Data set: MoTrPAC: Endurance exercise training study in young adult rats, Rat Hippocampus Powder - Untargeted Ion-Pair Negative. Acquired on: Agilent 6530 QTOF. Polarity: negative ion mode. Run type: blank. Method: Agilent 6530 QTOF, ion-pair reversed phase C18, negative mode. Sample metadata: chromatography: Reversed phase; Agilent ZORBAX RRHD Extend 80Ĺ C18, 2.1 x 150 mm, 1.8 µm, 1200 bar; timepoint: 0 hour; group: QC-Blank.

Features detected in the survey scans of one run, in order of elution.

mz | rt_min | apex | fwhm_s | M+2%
610.906 | 3.35 | 1.1e3 | 23 | -
618.925 | 3.36 | 1.1e3 | 33 | -
718.881 | 3.36 | 8.6e2 | 17 | -
542.949 | 3.36 | 7.8e2 | 11 | -
982.984 | 3.36 | 7.8e2 | 8 | -
749.859 | 3.36 | 7.2e2 | 9 | -
754.881 | 3.36 | 6.8e2 | 11 | -
576.941 | 3.38 | 1.5e3 | 17 | -
710.881 | 3.38 | 1.1e3 | 30 | -
688.910 | 3.38 | 7.7e2 | 13 | -
766.905 | 3.38 | 6.9e2 | 6 | -
606.800 | 3.38 | 5.9e2 | 14 | -
616.928 | 3.40 | 1.4e3 | 9 | -
660.928 | 3.40 | 9.1e2 | 17 | -
522.973 | 3.40 | 9.0e2 | 6 | -
876.895 | 3.40 | 6.4e2 | 11 | -
702.867 | 3.40 | 5.9e2 | 8 | -
774.927 | 3.41 | 1.1e3 | 7 | -
831.892 | 3.41 | 5.6e2 | 9 | -
652.911 | 3.43 | 1.0e3 | 17 | -
572.837 | 3.43 | 9.3e2 | 12 | -
715.891 | 3.43 | 8.0e2 | 12 | -
772.911 | 3.43 | 7.5e2 | 7 | -
796.962 | 3.43 | 6.8e2 | 8 | -
849.827 | 3.45 | 8.5e2 | 10 | -
655.968 | 3.45 | 6.2e2 | 15 | -
692.926 | 3.46 | 8.0e2 | 10 | -
236.972 | 3.46 | 7.3e2 | 10 | -
707.871 | 3.46 | 7.0e2 | 12 | -
748.888 | 3.46 | 6.7e2 | 14 | -
412.933 | 3.46 | 6.6e2 | 5 | -
590.864 | 3.46 | 6.3e2 | 19 | -
583.850 | 3.46 | 6.3e2 | 12 | -
777.903 | 3.46 | 5.6e2 | 11 | -
631.950 | 3.46 | 5.5e2 | 13 | -
611.924 | 3.48 | 1.3e3 | 14 | -
698.943 | 3.48 | 1.1e3 | 27 | -
653.913 | 3.48 | 9.9e2 | 17 | -
398.980 | 3.48 | 9.4e2 | 13 | -
626.880 | 3.48 | 7.3e2 | 9 | -
